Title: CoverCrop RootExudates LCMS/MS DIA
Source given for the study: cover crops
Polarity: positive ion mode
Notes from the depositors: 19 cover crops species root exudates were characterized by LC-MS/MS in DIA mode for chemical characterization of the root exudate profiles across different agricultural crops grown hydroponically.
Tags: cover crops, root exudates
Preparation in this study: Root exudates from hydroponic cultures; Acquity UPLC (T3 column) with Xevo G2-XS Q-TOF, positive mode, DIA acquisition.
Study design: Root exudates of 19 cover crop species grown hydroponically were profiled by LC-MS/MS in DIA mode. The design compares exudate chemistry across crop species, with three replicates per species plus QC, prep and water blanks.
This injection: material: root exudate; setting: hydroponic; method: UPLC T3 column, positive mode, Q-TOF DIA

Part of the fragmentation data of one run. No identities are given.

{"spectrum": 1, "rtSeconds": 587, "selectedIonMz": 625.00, "mzs": [84.9602, 89.0600, 133.0865, 160.0762, 177.1124, 201.0467, 257.1078, 279.0937, 282.2226, 353.2106, 383.2041, 399.1791, 412.2419, 427.2088, 434.2559, 434.7563, 456.2687, 456.7696, 478.2831, 513.2462, 515.2612, 516.2670, 539.2823, 601.3003, 623.3038], "intensities": [231, 262, 581, 707, 321, 475, 234, 441, 290, 233, 704, 380, 335, 504, 999, 414, 634, 286, 218, 272, 921, 250, 346, 369, 526]}

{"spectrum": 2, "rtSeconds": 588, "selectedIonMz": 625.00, "mzs": [84.9604, 133.0866, 160.0761, 177.1122, 201.0470, 243.0934, 257.1081, 276.2329, 279.0944, 282.2213, 353.2100, 371.1457, 372.1501, 383.2050, 399.1797, 427.2097, 434.2568, 434.7578, 456.2695, 456.7715, 478.2822, 513.2469, 515.2621, 516.2661, 539.2817, 601.2997, 623.3036], "intensities": [176, 387, 660, 201, 428, 168, 180, 166, 429, 207, 265, 439, 329, 466, 387, 373, 770, 364, 822, 403, 345, 262, 999, 267, 271, 254, 428]}

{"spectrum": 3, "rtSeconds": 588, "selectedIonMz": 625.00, "mzs": [84.9597, 133.0867, 160.0760, 177.1115, 201.0467, 243.0923, 257.1063, 278.2482, 279.0939, 282.2221, 284.2380, 330.3147, 353.2105, 371.1443, 372.1480, 373.1521, 383.2042, 399.1786, 427.2092, 434.2557, 434.7582, 456.2686, 456.7706, 457.2716, 478.2805, 478.7842, 500.2950, 513.2448, 515.2610, 516.2664, 539.2834, 601.2996, 623.3030], "intensities": [170, 321, 785, 150, 375, 165, 175, 148, 387, 190, 178, 149, 271, 782, 696, 153, 333, 394, 324, 571, 288, 999, 494, 162, 608, 303, 184, 197, 994, 275, 251, 196, 430]}

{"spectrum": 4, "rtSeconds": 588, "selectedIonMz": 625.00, "mzs": [84.9602, 133.0866, 160.0759, 201.0474, 243.0925, 255.0919, 256.0995, 257.1065, 278.2469, 279.0937, 282.2219, 284.2374, 319.2245, 330.3158, 353.2102, 370.1334, 371.1437, 372.1486, 373.1527, 383.2037, 399.1787, 427.2098, 434.2557, 434.7555, 456.2691, 456.7698, 478.2815, 478.7834, 500.2946, 500.7954, 513.2467, 515.2614, 516.2637, 539.2834, 601.3002, 623.3034], "intensities": [141, 206, 824, 357, 165, 160, 165, 138, 140, 331, 157, 162, 133, 131, 245, 159, 999, 959, 230, 253, 398, 253, 303, 126, 857, 431, 786, 395, 311, 166, 160, 798, 197, 204, 152, 345]}

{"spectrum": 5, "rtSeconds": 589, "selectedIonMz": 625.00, "mzs": [84.9599, 130.0653, 133.0872, 160.0763, 201.0474, 243.0928, 255.0918, 256.0995, 257.1066, 278.2484, 279.0941, 282.2222, 284.2375, 330.3156, 353.2107, 370.1333, 371.1434, 372.1486, 373.1522, 383.2040, 399.1795, 427.2096, 434.2564, 456.2695, 456.7712, 478.2816, 478.7841, 479.2864, 500.2956, 500.7971, 515.2615, 516.2645, 522.3077, 539.2834, 601.3004, 623.3035], "intensities": [133, 126, 150, 805, 299, 132, 173, 140, 150, 115, 290, 129, 132, 126, 163, 158, 998, 999, 248, 190, 346, 210, 140, 573, 256, 784, 370, 134, 490, 237, 583, 145, 164, 142, 159, 286]}

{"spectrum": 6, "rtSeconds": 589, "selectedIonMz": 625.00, "mzs": [84.9598, 98.9621, 133.0866, 160.0758, 201.0470, 243.0918, 255.0915, 256.0989, 257.1072, 278.2493, 279.0938, 282.2232, 284.2383, 330.3156, 370.1337, 371.1438, 372.1489, 373.1521, 383.2040, 399.1794, 411.0941, 427.2088, 456.2691, 456.7716, 478.2820, 478.7845, 479.2858, 500.2955, 500.7973, 515.2616, 516.2634, 522.3076, 522.8107, 539.2834, 601.2997, 623.3032], "intensities": [146, 126, 134, 780, 332, 124, 161, 148, 161, 141, 336, 130, 129, 129, 156, 989, 999, 217, 174, 351, 162, 238, 370, 169, 731, 356, 127, 651, 332, 610, 153, 320, 169, 133, 139, 279]}

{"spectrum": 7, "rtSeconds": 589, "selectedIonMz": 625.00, "mzs": [84.9599, 98.9622, 133.0878, 160.0761, 201.0468, 243.0919, 255.0927, 256.0995, 257.1070, 276.2323, 278.2481, 279.0943, 282.2213, 319.2225, 370.1336, 371.1442, 372.1491, 373.1526, 383.2052, 399.1785, 411.0945, 412.0963, 427.2101, 456.2679, 478.2820, 478.7852, 500.2956, 500.7982, 501.2981, 515.2616, 516.2646, 522.3080, 522.8105, 544.3196, 601.2987, 623.3038], "intensities": [202, 172, 176, 883, 482, 156, 183, 191, 186, 163, 190, 480, 164, 188, 170, 999, 935, 219, 219, 362, 473, 166, 355, 206, 658, 328, 873, 430, 151, 970, 282, 612, 283, 249, 185, 378]}

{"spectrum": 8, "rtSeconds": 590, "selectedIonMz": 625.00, "mzs": [84.9602, 98.9620, 133.0873, 160.0761, 201.0472, 207.0329, 256.0996, 257.1075, 276.2333, 278.2481, 279.0940, 281.0511, 282.2207, 290.2486, 371.1458, 372.1494, 373.1546, 382.2461, 383.2040, 399.1790, 411.0937, 412.0939, 413.0933, 427.2093, 478.2812, 500.2950, 500.7961, 501.2966, 515.2615, 516.2648, 522.3075, 522.8098, 544.3214, 544.8206, 601.2980, 623.3031], "intensities": [163, 142, 118, 615, 360, 122, 125, 139, 121, 146, 352, 142, 126, 119, 512, 452, 128, 146, 164, 253, 594, 181, 141, 260, 248, 514, 250, 119, 999, 266, 484, 258, 293, 136, 126, 268]}

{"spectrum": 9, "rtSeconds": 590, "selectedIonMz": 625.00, "mzs": [84.9601, 98.9617, 160.0759, 201.0474, 207.0324, 257.1068, 260.1425, 276.2332, 278.2473, 279.0940, 281.0510, 282.2216, 290.2487, 319.2235, 371.1492, 372.1498, 382.2462, 383.2057, 399.1794, 411.0935, 412.0947, 413.0923, 427.2088, 478.2806, 497.2740, 500.2946, 500.7977, 515.2614, 516.2657, 522.3077, 522.8095, 544.3214, 544.8222, 566.3334, 601.2968, 623.3049], "intensities": [134, 119, 506, 345, 123, 139, 116, 111, 135, 318, 170, 109, 119, 113, 306, 209, 251, 128, 157, 754, 265, 169, 285, 131, 118, 291, 157, 999, 279, 397, 190, 255, 157, 143, 109, 205]}

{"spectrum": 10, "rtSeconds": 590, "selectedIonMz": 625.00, "mzs": [84.9602, 98.9614, 160.0758, 172.1697, 201.0466, 207.0322, 243.0929, 256.0995, 257.1069, 260.1436, 278.2488, 279.0935, 281.0517, 282.2219, 290.2477, 314.2839, 319.2228, 371.1536, 372.1478, 382.2461, 383.2041, 411.0939, 412.0943, 413.0923, 427.2083, 435.2718, 497.2727, 500.2949, 515.2618, 516.2650, 522.3062, 522.8093, 544.3212, 544.8223, 566.3324, 623.3035], "intensities": [153, 125, 524, 238, 340, 156, 128, 133, 161, 129, 176, 371, 194, 127, 122, 126, 134, 221, 139, 359, 116, 846, 302, 185, 245, 115, 128, 144, 999, 258, 274, 119, 291, 146, 193, 139]}

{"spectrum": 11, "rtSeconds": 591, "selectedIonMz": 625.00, "mzs": [84.9597, 98.9620, 160.0760, 172.1699, 201.0470, 207.0328, 243.0920, 254.2486, 256.0998, 257.1066, 260.1447, 278.2480, 279.0937, 281.0524, 282.2226, 290.2482, 302.2847, 314.2853, 319.2238, 371.1591, 372.1505, 373.1575, 382.2467, 385.2561, 411.0937, 412.0957, 413.0921, 427.2090, 497.2739, 515.2615, 516.2661, 522.3058, 544.3198, 566.3324, 588.3464, 623.3051], "intensities": [168, 173, 665, 538, 423, 209, 168, 184, 165, 194, 199, 194, 448, 264, 151, 182, 160, 178, 199, 212, 188, 204, 442, 168, 999, 385, 212, 265, 173, 999, 273, 201, 226, 242, 155, 153]}

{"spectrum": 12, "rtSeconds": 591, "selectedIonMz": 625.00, "mzs": [84.9599, 98.9621, 160.0760, 172.1702, 201.0474, 207.0329, 243.0931, 254.2487, 256.1005, 257.1078, 260.1436, 278.2479, 279.0942, 281.0514, 290.2478, 294.2220, 302.2840, 314.2838, 319.2234, 347.2564, 371.1635, 372.1527, 373.1569, 382.2467, 385.2548, 411.0938, 412.0942, 413.0930, 427.2098, 497.2725, 515.2611, 516.2639, 544.3196, 566.3350, 588.3475, 623.3035], "intensities": [205, 190, 692, 724, 444, 153, 164, 230, 182, 219, 170, 208, 469, 210, 168, 153, 168, 163, 236, 149, 147, 192, 231, 372, 168, 999, 320, 217, 276, 178, 777, 207, 149, 214, 163, 151]}

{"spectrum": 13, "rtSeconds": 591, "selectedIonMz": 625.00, "mzs": [84.9598, 98.9617, 160.0759, 172.1699, 201.0466, 207.0325, 243.0918, 254.2487, 256.0994, 257.1072, 276.2325, 278.2483, 279.0943, 281.0517, 282.2214, 284.2370, 290.2480, 294.2220, 296.2370, 301.0760, 314.2848, 316.3011, 319.2247, 371.1586, 372.1519, 373.1570, 382.2464, 411.0941, 412.0949, 413.0921, 427.2097, 497.2739, 515.2615, 516.2640, 610.3601, 623.3030], "intensities": [249, 214, 892, 914, 629, 177, 194, 280, 211, 282, 173, 270, 639, 236, 184, 179, 232, 210, 176, 171, 218, 191, 275, 256, 245, 247, 291, 999, 326, 210, 310, 230, 839, 225, 171, 201]}

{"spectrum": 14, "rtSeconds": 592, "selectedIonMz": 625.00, "mzs": [84.9596, 98.9620, 160.0762, 172.1697, 201.0468, 243.0918, 254.2487, 256.1010, 257.1064, 276.2330, 278.2479, 279.0941, 281.0525, 282.2226, 284.2380, 290.2482, 294.2207, 296.2373, 301.0763, 314.2839, 316.3009, 319.2236, 326.2849, 328.3015, 347.2558, 371.1595, 372.1530, 373.1560, 411.0944, 412.0958, 413.0932, 427.2099, 497.2730, 515.2615, 516.2659, 623.3069], "intensities": [346, 255, 999, 877, 723, 241, 271, 257, 285, 200, 354, 722, 202, 207, 233, 309, 214, 219, 208, 230, 254, 336, 208, 232, 197, 253, 246, 240, 915, 346, 208, 297, 303, 904, 224, 258]}

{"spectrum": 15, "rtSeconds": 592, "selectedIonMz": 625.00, "mzs": [84.9601, 98.9623, 100.0763, 160.0760, 172.1693, 201.0469, 243.0932, 254.2477, 256.1005, 257.1064, 276.2336, 278.2477, 279.0937, 282.2213, 284.2374, 290.2483, 294.2210, 296.2386, 301.0760, 314.2846, 316.3006, 319.2243, 326.2846, 328.3000, 347.2564, 355.2449, 371.1611, 411.0936, 412.0934, 427.2103, 475.3063, 497.2715, 515.2610, 516.2645, 589.3147, 623.3054], "intensities": [346, 279, 208, 999, 445, 687, 251, 186, 228, 268, 205, 327, 751, 203, 252, 282, 249, 195, 242, 225, 258, 347, 222, 218, 199, 180, 292, 543, 181, 283, 200, 218, 834, 211, 194, 265]}

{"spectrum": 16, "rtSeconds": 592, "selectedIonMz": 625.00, "mzs": [84.9597, 98.9620, 100.0764, 160.0759, 172.1701, 201.0469, 243.0931, 256.1006, 257.1072, 278.2483, 279.0936, 282.2232, 283.2238, 284.2372, 290.2490, 294.2215, 296.2368, 301.0761, 310.2522, 314.2857, 316.3007, 319.2241, 326.2845, 328.3004, 347.2578, 355.2474, 371.1628, 411.0934, 427.2080, 429.2831, 475.3050, 497.2714, 515.2613, 516.2659, 589.3150, 623.3026], "intensities": [369, 306, 233, 999, 253, 776, 309, 249, 346, 402, 826, 216, 207, 274, 318, 269, 241, 267, 204, 246, 335, 349, 233, 267, 221, 300, 319, 397, 275, 201, 238, 237, 901, 223, 217, 285]}

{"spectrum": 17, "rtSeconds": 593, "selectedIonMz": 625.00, "mzs": [84.9600, 98.9615, 100.0756, 160.0760, 201.0468, 243.0926, 256.0990, 257.1064, 276.2322, 278.2482, 279.0939, 282.2231, 283.2240, 284.2368, 290.2482, 294.2218, 296.2372, 301.0774, 310.2524, 314.2852, 316.3004, 319.2239, 326.2854, 328.3003, 347.2558, 355.2455, 371.1612, 411.0935, 415.3038, 427.2088, 429.2826, 475.3040, 497.2742, 515.2612, 589.3142, 623.3040], "intensities": [321, 304, 191, 999, 786, 265, 214, 284, 206, 391, 777, 228, 205, 206, 316, 261, 199, 224, 198, 227, 274, 335, 207, 246, 203, 299, 328, 169, 172, 261, 321, 229, 188, 652, 209, 238]}

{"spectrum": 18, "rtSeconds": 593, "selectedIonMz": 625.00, "mzs": [84.9601, 98.9620, 100.0759, 130.0645, 160.0759, 201.0470, 243.0921, 256.0992, 257.1075, 276.2324, 278.2484, 279.0943, 282.2219, 284.2374, 290.2480, 294.2221, 296.2380, 301.0754, 310.2537, 314.2847, 316.3013, 319.2220, 321.2390, 326.2853, 328.2998, 347.2566, 355.2452, 371.1619, 415.3019, 427.2104, 429.2823, 453.2898, 475.3058, 513.2452, 515.2617, 623.3028], "intensities": [336, 296, 210, 173, 999, 796, 266, 212, 296, 185, 377, 742, 253, 214, 283, 239, 218, 213, 200, 196, 313, 339, 179, 205, 253, 210, 299, 326, 170, 205, 381, 174, 222, 180, 470, 181]}

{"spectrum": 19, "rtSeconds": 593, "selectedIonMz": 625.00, "mzs": [84.9606, 95.0862, 98.9620, 100.0765, 160.0762, 201.0466, 243.0915, 246.1296, 256.1004, 257.1066, 264.1755, 276.2330, 278.2484, 279.0940, 282.2215, 283.2217, 284.2375, 290.2481, 294.2226, 296.2372, 298.2525, 301.0772, 310.2533, 314.2835, 316.3006, 319.2224, 326.2853, 328.3014, 355.2453, 371.1620, 429.2827, 453.2917, 475.3056, 497.2711, 503.3546, 515.2611], "intensities": [340, 155, 294, 205, 999, 665, 249, 204, 235, 262, 179, 181, 372, 740, 193, 165, 216, 324, 239, 163, 164, 202, 157, 179, 285, 339, 174, 242, 228, 353, 427, 175, 219, 179, 173, 332]}

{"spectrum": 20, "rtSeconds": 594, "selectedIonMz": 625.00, "mzs": [84.9598, 98.9620, 100.0764, 160.0763, 201.0470, 243.0933, 246.1285, 256.0987, 257.1077, 264.1762, 276.2325, 278.2488, 279.0942, 282.2230, 284.2379, 290.2491, 294.2229, 296.2372, 301.0749, 314.2847, 316.3005, 319.2236, 326.2859, 327.2501, 328.3015, 347.2574, 371.1619, 386.3784, 429.2828, 435.2722, 475.3047, 497.2717, 503.3563, 513.2464, 515.2614, 603.4067], "intensities": [319, 293, 207, 999, 694, 247, 176, 207, 308, 230, 177, 379, 733, 214, 187, 319, 259, 200, 202, 212, 254, 365, 215, 170, 208, 180, 389, 229, 318, 181, 230, 213, 171, 199, 189, 178]}

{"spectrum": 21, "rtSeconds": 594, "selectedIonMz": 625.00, "mzs": [84.9600, 98.9614, 100.0765, 160.0762, 201.0472, 243.0931, 246.1265, 256.1016, 257.1068, 278.2478, 279.0941, 282.2220, 284.2375, 290.2484, 294.2213, 296.2377, 301.0755, 304.3000, 314.2847, 316.3007, 319.2231, 326.2861, 327.2507, 328.2997, 347.2562, 371.1624, 386.3788, 429.2842, 435.2736, 453.2917, 475.3033, 497.2726, 503.3577, 513.2454, 519.3340, 603.4065], "intensities": [329, 287, 206, 999, 626, 252, 213, 240, 282, 373, 661, 221, 230, 325, 222, 184, 210, 187, 194, 182, 371, 201, 257, 195, 165, 309, 280, 210, 243, 193, 214, 244, 189, 164, 168, 251]}

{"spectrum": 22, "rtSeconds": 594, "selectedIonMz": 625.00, "mzs": [84.9602, 98.9620, 100.0760, 133.0866, 160.0762, 201.0470, 243.0943, 246.1273, 256.1004, 257.1075, 278.2476, 279.0938, 282.2222, 284.2389, 290.2483, 294.2226, 296.2372, 301.0760, 304.3004, 314.2852, 319.2235, 326.2856, 327.2509, 328.3004, 371.1621, 386.3783, 399.2735, 435.2713, 453.2918, 475.3057, 497.2742, 497.3178, 503.3567, 519.3318, 545.2851, 603.4080], "intensities": [318, 314, 180, 172, 999, 702, 262, 176, 246, 265, 395, 685, 271, 277, 347, 192, 182, 212, 197, 201, 386, 205, 471, 224, 359, 288, 257, 299, 170, 206, 191, 191, 208, 194, 190, 296]}

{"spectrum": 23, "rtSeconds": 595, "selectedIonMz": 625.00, "mzs": [84.9602, 98.9616, 100.0765, 130.0664, 160.0761, 175.1334, 201.0471, 243.0921, 256.1006, 257.1082, 278.2482, 279.0942, 282.2226, 284.2375, 290.2481, 294.2210, 301.0756, 314.2844, 319.2239, 326.2847, 327.2516, 328.3000, 371.1634, 386.3797, 399.2716, 409.2678, 435.2726, 441.1906, 453.2912, 475.3044, 497.3186, 503.3552, 519.3331, 545.2898, 551.2853, 603.4085], "intensities": [309, 306, 230, 186, 999, 188, 752, 231, 210, 318, 401, 716, 269, 280, 356, 213, 214, 222, 424, 188, 852, 226, 317, 249, 496, 185, 299, 191, 204, 211, 193, 193, 246, 201, 207, 395]}

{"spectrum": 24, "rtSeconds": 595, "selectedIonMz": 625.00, "mzs": [84.9605, 98.9622, 100.0767, 133.0862, 160.0760, 201.0469, 228.2328, 243.0937, 256.0997, 257.1075, 278.2483, 279.0938, 282.2225, 284.2376, 290.2487, 296.2374, 297.2302, 301.0774, 311.2935, 314.2854, 319.2241, 324.3267, 327.2508, 328.2548, 328.3010, 371.1614, 399.2723, 435.2722, 441.1913, 473.3086, 475.3051, 497.3193, 519.3323, 551.2827, 589.3143, 603.4072], "intensities": [221, 244, 147, 143, 686, 511, 176, 162, 143, 186, 275, 544, 176, 185, 254, 132, 129, 170, 217, 159, 360, 232, 999, 165, 157, 214, 495, 166, 153, 156, 174, 151, 151, 157, 186, 330]}

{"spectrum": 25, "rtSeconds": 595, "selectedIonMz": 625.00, "mzs": [84.9603, 98.9617, 105.0711, 133.0874, 160.0759, 201.0467, 228.2329, 243.0919, 257.1065, 278.2484, 279.0939, 282.2222, 284.2387, 290.2494, 294.2227, 296.2384, 301.0763, 311.2945, 314.2843, 319.2238, 324.3269, 327.2515, 328.2545, 328.3002, 371.1624, 399.2722, 409.2661, 441.1918, 473.3119, 475.3046, 497.3175, 519.3333, 541.3439, 551.2861, 589.3164, 603.4072], "intensities": [158, 162, 110, 123, 508, 357, 165, 116, 145, 210, 385, 110, 120, 200, 106, 115, 112, 218, 113, 267, 343, 999, 165, 130, 147, 426, 110, 120, 119, 122, 114, 134, 107, 127, 259, 294]}

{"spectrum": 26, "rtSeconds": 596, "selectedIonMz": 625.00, "mzs": [84.9601, 98.9619, 100.0767, 105.0704, 117.0581, 160.0760, 201.0474, 228.2329, 243.0925, 257.1084, 278.2473, 279.0941, 282.2229, 284.2361, 290.2481, 296.2373, 301.0761, 311.2948, 314.2849, 319.2238, 324.3264, 327.2513, 328.2543, 328.3000, 371.1624, 399.2728, 409.2652, 473.3103, 497.3174, 519.3305, 541.3451, 551.2839, 563.3601, 589.3152, 603.4078, 604.4132], "intensities": [144, 130, 103, 120, 92, 466, 353, 174, 129, 120, 183, 357, 107, 104, 149, 90, 95, 182, 100, 248, 402, 999, 173, 99, 129, 360, 128, 112, 102, 102, 97, 108, 98, 219, 294, 96]}

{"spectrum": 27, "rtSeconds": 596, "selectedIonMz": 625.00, "mzs": [84.9603, 98.9620, 100.0761, 105.0700, 117.0918, 133.0862, 160.0761, 201.0469, 228.2325, 243.0921, 256.1005, 257.1079, 278.2478, 279.0939, 290.2488, 296.2364, 301.0757, 311.2940, 319.2229, 324.3265, 326.2838, 327.2510, 328.2544, 328.3007, 371.1628, 399.2716, 409.2658, 473.3126, 497.3174, 519.3300, 541.3445, 551.2841, 563.3597, 589.3141, 603.4069, 604.4114], "intensities": [166, 167, 109, 178, 121, 115, 534, 420, 184, 178, 100, 119, 218, 408, 197, 107, 126, 140, 274, 468, 104, 999, 167, 104, 126, 267, 132, 111, 125, 124, 105, 116, 117, 250, 360, 119]}

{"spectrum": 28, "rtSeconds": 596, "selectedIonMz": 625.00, "mzs": [84.9600, 98.9616, 105.0703, 117.0911, 133.0872, 160.0766, 201.0471, 228.2329, 243.0925, 256.0993, 257.1068, 278.2481, 279.0941, 290.2486, 301.0765, 319.2250, 324.3269, 326.2848, 327.2515, 328.2540, 328.3007, 360.1491, 371.1618, 399.2730, 409.2663, 443.2986, 482.2560, 504.2704, 504.7720, 519.3337, 526.2814, 551.2847, 563.3617, 589.3143, 603.4080, 604.4133], "intensities": [194, 208, 311, 130, 223, 654, 430, 158, 297, 136, 160, 284, 470, 243, 154, 431, 479, 134, 999, 157, 153, 147, 164, 205, 176, 188, 214, 225, 133, 141, 176, 151, 167, 226, 517, 178]}

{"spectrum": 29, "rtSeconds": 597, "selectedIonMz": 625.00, "mzs": [84.9602, 98.9620, 100.0765, 105.0701, 133.0860, 160.0762, 201.0470, 243.0919, 257.1085, 268.2055, 278.2484, 279.0943, 290.2482, 296.2378, 319.2235, 324.3272, 327.2509, 328.2993, 360.1496, 371.2766, 409.2665, 443.2982, 482.2555, 504.2690, 504.7712, 526.2830, 526.7859, 541.3448, 548.2956, 548.7982, 551.2814, 563.3623, 570.3097, 589.3149, 603.4068, 604.4122], "intensities": [337, 299, 217, 643, 311, 999, 703, 512, 294, 225, 404, 722, 365, 225, 641, 553, 973, 222, 271, 277, 311, 539, 364, 500, 299, 528, 309, 233, 388, 260, 222, 240, 230, 212, 912, 300]}

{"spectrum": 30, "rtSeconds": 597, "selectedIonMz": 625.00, "mzs": [84.9603, 98.9620, 105.0701, 133.0873, 160.0765, 201.0470, 243.0922, 257.1073, 268.2074, 278.2487, 279.0941, 290.2485, 301.0772, 319.2251, 324.3270, 327.2510, 328.3028, 360.1501, 371.2771, 409.2659, 443.2979, 482.2560, 504.2703, 504.7706, 526.2827, 526.7854, 548.2955, 548.7979, 551.2864, 570.3107, 570.8110, 592.3223, 603.4076, 604.4102], "intensities": [284, 321, 887, 370, 999, 613, 501, 314, 234, 386, 711, 334, 211, 657, 303, 619, 210, 279, 463, 284, 842, 355, 642, 376, 795, 495, 640, 365, 260, 471, 325, 277, 986, 282]}

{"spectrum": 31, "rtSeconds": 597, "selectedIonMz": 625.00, "mzs": [84.9601, 98.9618, 105.0700, 133.0871, 160.0763, 177.1123, 201.0471, 225.1278, 243.0929, 256.0996, 257.1072, 278.2480, 279.0940, 290.2482, 319.2241, 327.2508, 371.2768, 409.2664, 443.2982, 482.2557, 504.2694, 504.7719, 526.2824, 526.7838, 527.2853, 548.2958, 548.7971, 549.2971, 551.2874, 570.3087, 570.8098, 592.3209, 592.8234, 603.4084, 604.4126, 614.3359], "intensities": [269, 315, 942, 416, 833, 208, 588, 205, 417, 225, 322, 351, 587, 297, 610, 412, 727, 310, 999, 251, 595, 352, 828, 532, 234, 901, 558, 224, 255, 742, 431, 468, 330, 910, 293, 270]}

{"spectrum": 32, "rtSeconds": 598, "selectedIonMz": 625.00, "mzs": [84.9603, 98.9618, 105.0702, 133.0870, 160.0760, 201.0471, 243.0923, 256.0991, 257.1086, 278.2484, 279.0940, 290.2480, 319.2238, 327.2505, 371.2769, 372.2813, 409.2661, 443.2973, 444.3016, 504.2677, 504.7719, 526.2827, 526.7833, 527.2802, 548.2951, 548.7964, 570.3083, 570.8102, 571.3143, 592.3206, 592.8236, 603.4074, 604.4114, 614.3339, 614.8352], "intensities": [185, 204, 711, 318, 588, 450, 223, 170, 239, 223, 476, 238, 381, 247, 999, 204, 209, 643, 155, 268, 170, 532, 286, 177, 702, 395, 646, 396, 156, 509, 342, 629, 203, 365, 209]}

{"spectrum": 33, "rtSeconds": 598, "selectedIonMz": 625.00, "mzs": [84.9596, 98.9618, 105.0706, 133.0867, 160.0759, 177.1127, 201.0469, 225.1279, 256.1003, 257.1072, 278.2486, 279.0941, 290.2488, 319.2236, 324.3263, 327.2505, 371.2771, 372.2805, 409.2657, 443.2981, 487.3246, 504.2696, 526.2834, 526.7844, 527.2706, 548.2949, 548.7974, 570.3086, 570.8104, 592.3215, 592.8240, 593.3259, 603.4081, 604.4113, 614.3347, 614.8361], "intensities": [107, 127, 434, 204, 300, 102, 213, 106, 101, 122, 144, 223, 137, 188, 200, 127, 999, 187, 130, 315, 130, 106, 209, 136, 121, 326, 201, 398, 235, 362, 223, 121, 364, 106, 273, 176]}

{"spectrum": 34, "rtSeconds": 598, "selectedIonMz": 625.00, "mzs": [98.9621, 105.0704, 133.0868, 160.0764, 177.1125, 201.0473, 225.1280, 257.1078, 278.2488, 279.0939, 290.2481, 319.2230, 324.3268, 327.2507, 371.2770, 372.2804, 409.2648, 443.2993, 487.3239, 526.2811, 527.2627, 529.3645, 548.2947, 548.7966, 570.3085, 570.8089, 592.3209, 592.8223, 603.4079, 614.3341, 614.8372, 615.3390], "intensities": [92, 321, 181, 221, 85, 170, 78, 86, 107, 172, 96, 107, 365, 83, 999, 184, 84, 129, 191, 115, 101, 79, 178, 95, 223, 143, 248, 162, 278, 213, 147, 78]}

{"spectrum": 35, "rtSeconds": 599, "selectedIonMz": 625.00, "mzs": [105.0704, 133.0866, 160.0759, 177.1128, 201.0466, 278.2477, 279.0935, 290.2481, 319.2228, 324.3264, 325.3298, 371.2768, 372.2811, 482.2549, 487.3246, 504.2692, 507.3821, 526.2822, 527.2650, 529.3636, 548.2947, 570.3085, 570.8106, 592.3203, 592.8234, 603.4075, 614.3339, 614.8354], "intensities": [282, 163, 204, 94, 168, 100, 173, 93, 78, 575, 115, 999, 199, 87, 288, 98, 94, 107, 151, 133, 121, 155, 88, 157, 113, 244, 171, 109]}

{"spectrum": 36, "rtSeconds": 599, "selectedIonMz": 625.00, "mzs": [105.0702, 133.0865, 160.0759, 177.1125, 201.0470, 278.2489, 279.0939, 290.2482, 324.3265, 325.3296, 339.1584, 371.2772, 372.2802, 415.3028, 482.2563, 487.3235, 504.2691, 504.7709, 507.3822, 526.2831, 526.7838, 527.2659, 529.3650, 531.3521, 548.2946, 548.7977, 570.3090, 592.3217, 603.4080, 614.3351], "intensities": [333, 204, 224, 100, 169, 111, 178, 98, 844, 182, 130, 999, 191, 105, 174, 356, 223, 134, 148, 190, 114, 202, 214, 133, 152, 101, 161, 145, 252, 155]}

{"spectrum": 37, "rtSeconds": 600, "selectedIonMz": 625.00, "mzs": [105.0703, 133.0869, 160.0758, 177.1127, 201.0471, 278.2483, 279.0945, 324.3265, 325.3299, 339.1581, 371.2772, 372.2799, 415.3029, 482.2562, 482.7591, 487.3246, 504.2693, 504.7704, 507.3831, 526.2828, 526.7856, 527.2685, 529.3636, 531.3520, 548.2956, 548.7968, 570.3095, 570.8094, 592.3219, 603.4081, 614.3341], "intensities": [605, 235, 262, 145, 222, 138, 257, 999, 225, 252, 848, 163, 243, 294, 153, 410, 401, 241, 170, 450, 257, 271, 232, 312, 357, 217, 254, 159, 192, 266, 156]}

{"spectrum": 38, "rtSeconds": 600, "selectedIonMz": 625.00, "mzs": [105.0703, 133.0868, 160.0760, 201.0465, 227.2011, 279.0942, 324.3266, 325.3297, 339.1586, 371.1624, 371.2774, 415.3032, 482.2565, 482.7579, 487.3241, 504.2694, 504.7710, 526.2819, 526.7839, 527.2740, 529.3638, 531.3510, 548.2952, 548.7971, 549.3005, 570.3083, 570.8099, 592.3216, 592.8236, 603.4070, 614.3344], "intensities": [999, 313, 334, 276, 198, 279, 883, 190, 394, 202, 626, 614, 415, 220, 331, 720, 396, 853, 486, 330, 190, 595, 747, 460, 183, 582, 377, 371, 227, 261, 264]}

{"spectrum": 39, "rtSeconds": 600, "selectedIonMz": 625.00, "mzs": [105.0702, 133.0868, 160.0760, 201.0474, 227.2011, 279.0937, 324.3262, 339.1582, 371.1625, 371.2763, 415.3026, 416.3067, 482.2559, 504.2687, 504.7705, 526.2815, 526.7832, 527.2783, 531.3505, 548.2948, 548.7973, 549.2982, 570.3077, 570.8099, 571.3107, 575.3760, 592.3207, 592.8226, 603.4069, 614.3341, 614.8351], "intensities": [999, 243, 273, 197, 185, 205, 390, 395, 194, 259, 747, 164, 294, 599, 356, 870, 497, 246, 570, 903, 543, 189, 741, 489, 175, 185, 490, 328, 166, 342, 211]}

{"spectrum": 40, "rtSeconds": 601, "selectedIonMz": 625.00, "mzs": [105.0703, 133.0868, 160.0756, 201.0467, 227.2008, 279.0937, 324.3261, 333.1408, 339.1581, 371.1627, 415.3032, 416.3065, 482.2558, 504.2689, 504.7715, 526.2822, 526.7838, 527.2792, 531.3503, 548.2951, 548.7962, 549.2986, 570.3082, 570.8101, 571.3115, 575.3768, 592.3212, 592.8231, 593.3259, 614.3344, 614.8358], "intensities": [999, 196, 197, 169, 188, 162, 144, 142, 319, 202, 830, 186, 166, 445, 240, 698, 412, 188, 442, 844, 497, 178, 819, 509, 181, 287, 614, 409, 147, 449, 265]}
